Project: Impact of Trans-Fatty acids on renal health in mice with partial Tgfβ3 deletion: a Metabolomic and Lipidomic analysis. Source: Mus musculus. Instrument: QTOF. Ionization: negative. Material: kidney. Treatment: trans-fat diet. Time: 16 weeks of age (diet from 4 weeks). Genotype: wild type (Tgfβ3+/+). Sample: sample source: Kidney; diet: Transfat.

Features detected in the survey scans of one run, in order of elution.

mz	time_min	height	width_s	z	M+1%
182.898	26.97	9.4e2	39	-	-
760.953	26.97	9.3e2	17	-	-
926.949	26.98	9.5e2	191	-	-
296.990	27.00	1.2e3	184	-	-
410.988	27.00	8.9e2	7	-	-
330.898	27.02	1.3e3	64	-	-
728.810	27.02	9.1e2	65	-	-
368.977	27.03	9.0e2	49	-	-
404.978	27.05	1.1e3	88	-	-
105.014	27.07	1.2e3	114	-	-
118.980	27.07	1.0e3	24	-	-
187.942	27.08	1.4e3	303	-	-
412.980	27.10	1.1e3	34	-	-
375.844	27.10	9.7e2	62	-	-
116.986	27.12	1.8e3	305	-	-
180.913	27.12	1.4e3	12	-	-
322.888	27.13	1.0e3	21	-	-
186.981	27.15	1.0e3	46	-	-
1024.931	27.15	1.0e3	13	-	-
219.966	27.15	9.2e2	22	-	-
188.933	27.17	9.5e2	9	-	-
308.908	27.17	9.3e2	32	-	-
217.952	27.17	8.8e2	39	-	-
151.896	27.20	1.1e3	38	-	-
174.908	27.20	9.8e2	37	-	-
178.977	27.23	1.3e3	12	-	-
294.953	27.25	2.5e3	545	-	-
213.015	27.25	8.8e2	14	-	-
322.893	27.28	1.1e3	16	-	-
164.928	27.30	3.2e3	613	-	-
225.898	27.30	1.1e3	18	-	-
236.929	27.30	8.7e2	15	-	-
305.917	27.32	9.7e2	8	-	-
272.960	27.32	9.1e2	14	-	-
329.028	27.32	8.9e2	7	-	-
290.985	27.32	8.7e2	10	-	-
146.961	27.33	1.8e3	7	-	-
143.937	27.33	1.1e3	48	-	-
199.900	27.33	9.3e2	17	-	-
122.932	27.35	1.3e3	543	-	-
179.013	27.35	8.9e2	14	-	-
160.976	27.38	2.7e3	56	-	-
145.894	27.40	1.3e3	7	-	-
180.900	27.42	1.7e3	32	-	-
370.002	27.42	9.5e2	27	-	-
182.898	27.42	9.4e2	7	-	-
180.915	27.43	1.4e3	10	-	-
165.041	27.43	9.7e2	19	-	-
104.956	27.45	1.0e3	30	-	-
263.872	27.45	8.7e2	19	-	-
188.933	27.47	1.2e3	17	-	-
294.988	27.53	1.7e3	136	-	-
324.888	27.53	8.9e2	16	-	-
99.945	27.55	1.3e3	54	-	-
178.977	27.55	1.2e3	18	-	-
606.038	27.55	9.3e2	20	-	-
170.871	27.57	1.0e3	78	-	-
374.955	27.57	1.0e3	41	-	-
137.900	27.57	9.5e2	85	-	-
688.950	27.58	3.4e3	574	-	-
374.986	27.62	8.7e2	15	-	-
140.996	27.65	1.1e3	36	-	-
250.145	27.67	1.1e3	148	-	-
308.909	27.67	1.0e3	31	-	-
131.951	27.68	2.2e3	592	-	-
118.980	27.68	1.3e3	28	-	-
371.901	27.68	1.1e3	74	-	-
368.977	27.70	8.7e2	29	-	-
306.917	27.72	1.2e3	318	-	-
217.953	27.72	1.1e3	50	-	-
576.973	27.72	9.7e2	99	-	-
114.949	27.72	9.1e2	9	-	-
188.949	27.73	1.1e3	21	-	-
303.912	27.73	9.7e2	105	-	-
119.946	27.75	1.0e3	17	-	-
139.006	27.75	9.3e2	37	-	-
178.992	27.77	9.7e2	34	-	-
99.945	27.78	1.1e3	13	-	-
322.889	27.78	9.3e2	6	-	-
222.951	27.80	9.2e2	17	-	-
140.995	27.82	1.0e3	26	-	-
152.903	27.82	9.4e2	15	-	-
236.928	27.82	9.1e2	27	-	-
447.974	27.85	9.4e2	35	-	-
152.978	27.85	9.0e2	10	-	-
160.985	27.87	2.5e3	8	-	-
197.963	27.87	8.9e2	7	-	-
146.961	27.88	2.0e3	15	-	-
147.011	27.88	1.0e3	122	-	-
199.899	27.88	9.3e2	15	-	-
200.941	27.92	1.2e3	58	-	-
203.941	27.92	1.1e3	60	-	-
213.916	27.92	9.6e2	25	-	-
219.952	27.93	8.7e2	11	-	-
322.892	27.95	1.1e3	7	-	-
104.996	27.95	1.0e3	18	-	-
412.977	27.95	1.0e3	63	-	-
204.956	27.98	1.3e3	9	-	-
397.226	27.98	9.3e2	18	-	-
180.914	28.00	1.4e3	19	-	-
